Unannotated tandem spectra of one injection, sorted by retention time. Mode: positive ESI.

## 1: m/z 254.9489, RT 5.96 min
strong (>30%): 213.9225
medium (5-30%): 69.0216 183.9119 195.1014 201.9224 203.9381 226.9542 231.9331 236.9384 254.9487

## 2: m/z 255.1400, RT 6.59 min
strong (>30%): 198.0807 199.0843
weak (<5%): 83.0609 91.0329

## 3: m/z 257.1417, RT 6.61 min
strong (>30%): 200.0763 201.0803 257.1425
weak (<5%): 83.0603 93.0281 223.8908 233.8753 233.8995

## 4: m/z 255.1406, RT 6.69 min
strong (>30%): 198.0807 199.0846
weak (<5%): 91.0329

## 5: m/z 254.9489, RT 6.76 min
strong (>30%): 198.0807 199.0847
medium (5-30%): 91.0329 213.9225 231.9330
weak (<5%): 125.0828 183.9128 195.1021 201.9233 236.9379

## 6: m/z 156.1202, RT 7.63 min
strong (>30%): 105.0733 133.1042
medium (5-30%): 77.0423 93.0370 110.0715
weak (<5%): 87.0628 115.9643 123.0837 126.9555 128.0890

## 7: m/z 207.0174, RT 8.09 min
strong (>30%): 115.9643 133.9746
medium (5-30%): 68.8953 147.0804 156.9906 161.0961 165.9909 184.0015 201.9427
weak (<5%): 183.9322

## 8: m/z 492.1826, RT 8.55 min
strong (>30%): 428.1393 446.1502 451.1545
medium (5-30%): 205.0519 232.0754 233.0834 246.0910 410.1291 423.1332 423.8040

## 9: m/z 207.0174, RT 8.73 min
strong (>30%): 115.9642 133.9746
medium (5-30%): 149.0960 156.9906 165.9909 184.0014
weak (<5%): 116.9721 133.1012 155.9745 207.0179

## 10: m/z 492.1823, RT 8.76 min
strong (>30%): 232.0753 311.0241 423.1342 423.8044 428.1394 446.1504
medium (5-30%): 219.0674 246.0904 299.0248 451.1550

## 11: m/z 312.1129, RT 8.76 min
strong (>30%): 113.9639 131.9743 266.0810 271.0863 289.0968
medium (5-30%): 55.9352 72.9377 90.9482 131.9866 151.9767

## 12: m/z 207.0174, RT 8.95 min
strong (>30%): 115.9643 133.9746
medium (5-30%): 155.9746 156.9905 165.9908 184.0014
weak (<5%): 121.0650 149.0960 153.9588 178.9906

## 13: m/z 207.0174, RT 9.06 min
strong (>30%): 115.9643 133.9746
medium (5-30%): 155.9745 156.9905 165.9908 184.0014
weak (<5%): 68.9434 116.9720 153.9590 178.9907

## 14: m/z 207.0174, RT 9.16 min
strong (>30%): 115.9642 133.9746
medium (5-30%): 155.9746 156.9905 165.9908 184.0014
weak (<5%): 116.9720 142.9748 153.9588 189.1632

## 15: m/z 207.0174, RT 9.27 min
strong (>30%): 115.9643 133.9746
medium (5-30%): 155.9745 156.9905 165.9908 184.0014
weak (<5%): 116.9720 142.9748 153.9589 178.9905

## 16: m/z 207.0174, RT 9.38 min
strong (>30%): 115.9642 133.9746
medium (5-30%): 155.9745 156.9906 165.9908 184.0014
weak (<5%): 116.9721 142.9748 153.9590 178.9907

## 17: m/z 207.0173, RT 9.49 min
strong (>30%): 115.9642 133.9746
medium (5-30%): 156.9904 165.9908 184.0014
weak (<5%): 116.9720 142.9749 153.9591 155.9746 178.9905

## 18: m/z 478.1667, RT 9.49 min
strong (>30%): 414.1239 432.1347
medium (5-30%): 96.8811 205.0521 246.0912 247.0988 311.1508 334.1668 396.1140 437.1401

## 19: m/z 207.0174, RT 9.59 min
strong (>30%): 115.9643 133.9747
medium (5-30%): 156.9906 165.9909 184.0014
weak (<5%): 96.8795 116.9721 142.9749 153.9591 155.9745

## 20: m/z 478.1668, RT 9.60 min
strong (>30%): 67.9447 414.1240 432.1348
medium (5-30%): 96.8804 205.0519 233.0832 247.0992 334.1669 396.1114 437.1406

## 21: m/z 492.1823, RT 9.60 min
strong (>30%): 204.0445 218.0601 297.0085 405.1228 423.1339 428.1400 446.1512
medium (5-30%): 299.0245 410.1279 451.1559

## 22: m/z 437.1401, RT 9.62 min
strong (>30%): 334.1672 414.1237 432.1347
medium (5-30%): 116.9722 191.0365 205.0521 233.0830 246.0910 247.0989 437.1401

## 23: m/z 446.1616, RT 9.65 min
strong (>30%): 115.9642 133.9747 213.9313 231.9418 241.1094 377.1131
medium (5-30%): 145.0155 155.9953 382.1179 400.1299

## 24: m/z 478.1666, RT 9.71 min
strong (>30%): 414.1239 432.1348 437.1399
medium (5-30%): 191.0363 232.0755 233.0829 246.0912 247.0987 334.1672 396.1136

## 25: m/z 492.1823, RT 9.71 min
strong (>30%): 218.0598 423.1339 428.1401 446.1505 451.1547
medium (5-30%): 204.0441 205.0520 285.0084 297.0090 367.0871

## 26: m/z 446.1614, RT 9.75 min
strong (>30%): 115.9643 133.9747 155.9952 213.9313 231.9418 241.1094
medium (5-30%): 145.0157 377.1134 382.1189 400.1292

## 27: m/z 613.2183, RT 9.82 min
strong (>30%): 235.0107 314.9673 374.9885 392.9994 613.2179
medium (5-30%): 200.9689 300.9519 313.2733 338.9673 553.1972

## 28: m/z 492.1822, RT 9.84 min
strong (>30%): 204.0442 218.0595 297.0087 405.1229 423.1338 428.1398 446.1507
medium (5-30%): 205.0519 410.1288 451.1561

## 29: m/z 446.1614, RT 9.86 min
strong (>30%): 115.9643 133.9747 155.9952 213.9313 231.9419 241.1093
medium (5-30%): 145.0158 173.0471 377.1133 382.1187

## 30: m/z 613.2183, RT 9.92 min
strong (>30%): 314.9674 374.9885 392.9990
medium (5-30%): 200.9691 235.0108 300.9517 313.2731 338.9674 553.1964 613.2177

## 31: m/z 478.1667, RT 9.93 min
strong (>30%): 414.1241 432.1344
medium (5-30%): 191.0363 219.0673 232.0750 233.0833 246.0910 334.1674 409.1181 437.1394

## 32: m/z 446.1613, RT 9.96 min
strong (>30%): 115.9643 133.9746 155.9952 213.9312 231.9417 241.1092
medium (5-30%): 145.0157 211.0992 377.1135 382.1185

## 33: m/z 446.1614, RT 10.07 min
strong (>30%): 115.9642 133.9746 155.9952 213.9314 231.9417 241.1093 377.1133
medium (5-30%): 211.0988 382.1190 400.1287

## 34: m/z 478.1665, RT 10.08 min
strong (>30%): 414.1235 432.1344
medium (5-30%): 193.0156 218.0598 219.0676 232.0752 233.0827 311.0240 409.1187 437.1404

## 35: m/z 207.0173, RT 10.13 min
strong (>30%): 115.9642 133.9746
medium (5-30%): 156.9906 165.9908 184.0014
weak (<5%): 116.9720

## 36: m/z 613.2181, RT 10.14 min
strong (>30%): 314.9675 374.9886 392.9991
medium (5-30%): 235.0107 300.9518 313.2733 338.9673 356.9779 553.1971 613.2186

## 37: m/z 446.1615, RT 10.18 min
strong (>30%): 115.9643 133.9747 155.9952 213.9314 231.9418 241.1095 382.1188
medium (5-30%): 282.1351 377.1135 400.1299

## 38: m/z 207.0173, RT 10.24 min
strong (>30%): 115.9643 133.9746
medium (5-30%): 156.9905 165.9907 184.0014
weak (<5%): 116.9722 142.9749 155.9745

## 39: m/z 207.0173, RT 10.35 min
strong (>30%): 115.9643 133.9747
medium (5-30%): 156.9905 165.9908 184.0014
weak (<5%): 116.9721

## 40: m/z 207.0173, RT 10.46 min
strong (>30%): 115.9643
medium (5-30%): 133.9746 156.9905 165.9909 184.0014
weak (<5%): 116.9721 142.9749

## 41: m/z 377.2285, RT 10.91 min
strong (>30%): 57.0706 156.1382
medium (5-30%): 100.0761

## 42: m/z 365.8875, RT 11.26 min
strong (>30%): 129.9876
medium (5-30%): 62.9824 197.9747
weak (<5%): 90.9771 96.8785 96.8815

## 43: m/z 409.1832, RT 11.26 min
strong (>30%): 57.0707 116.0531 172.1154
medium (5-30%): 59.9911 89.0602 96.8801 204.0875
weak (<5%): 145.1555 177.1271 399.3806

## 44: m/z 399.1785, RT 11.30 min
strong (>30%): 399.1785
medium (5-30%): 142.9384
weak (<5%): 57.0706 96.8814 145.9614 149.1968 175.0152 184.8891 224.8817 319.2211

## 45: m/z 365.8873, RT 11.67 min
strong (>30%): 129.9876
medium (5-30%): 62.9824 90.9771 197.9748

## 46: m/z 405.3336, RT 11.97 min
strong (>30%): 129.9876 405.3335
medium (5-30%): 62.9824 390.2214
weak (<5%): 96.8804 119.9920 151.9692 236.9859 311.3116 376.0670

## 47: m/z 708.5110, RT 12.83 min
strong (>30%): 439.2029 495.2654 551.3283 601.2622 607.3907 663.4519
medium (5-30%): 57.0706 383.1400
weak (<5%): 55.0294 551.3692

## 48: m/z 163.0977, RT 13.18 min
strong (>30%): 96.8810
medium (5-30%): 62.9825 69.0618 73.0655 90.9770 98.1305 112.9670 113.9372

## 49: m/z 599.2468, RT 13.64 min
strong (>30%): 599.2466
medium (5-30%): 62.9824 198.9647 301.2114 445.2531
weak (<5%): 96.8793 116.9926 147.0029 168.9542 375.2485

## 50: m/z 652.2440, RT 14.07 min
strong (>30%): 198.9686 313.2733 372.9882 611.2177
medium (5-30%): 262.9304 265.9543 298.9514 329.1769 336.9672 385.9966

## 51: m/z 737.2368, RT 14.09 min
strong (>30%): 601.2622
medium (5-30%): 69.0281 69.0303 345.0218 480.9175
weak (<5%): 69.0318 96.8788 96.8815 261.0865 608.7298

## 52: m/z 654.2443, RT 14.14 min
strong (>30%): 313.2732 314.9675 374.9886 392.9992 613.2175
medium (5-30%): 200.9687 300.9519 338.9672 356.9777 595.2070

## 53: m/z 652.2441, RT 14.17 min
strong (>30%): 265.9545 313.2734 372.9886 385.9966 611.2183
medium (5-30%): 198.9683 262.9305 298.9515 329.1775 385.2041

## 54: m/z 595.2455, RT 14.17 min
strong (>30%): 282.9792 595.2455
medium (5-30%): 161.0121 201.0069 264.9687 300.9899 313.2047 331.2153 369.2309
weak (<5%): 182.9963

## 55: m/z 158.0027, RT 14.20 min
strong (>30%): 106.9922 125.0026
medium (5-30%): 78.9976 97.0080 116.9621 134.9725 148.0184
weak (<5%): 75.9360 115.9643 130.0079

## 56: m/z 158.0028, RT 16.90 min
strong (>30%): 106.9922 125.0026
medium (5-30%): 97.0080 102.0917 111.9686 116.9621 129.9790 134.9725
weak (<5%): 75.9360 78.9976

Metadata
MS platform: QExactive+
Run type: blank
Project: DOM LCMS Interlab Ring Trial - Lab 9
Tags: Interlab DOM LCMS ring trial
Repository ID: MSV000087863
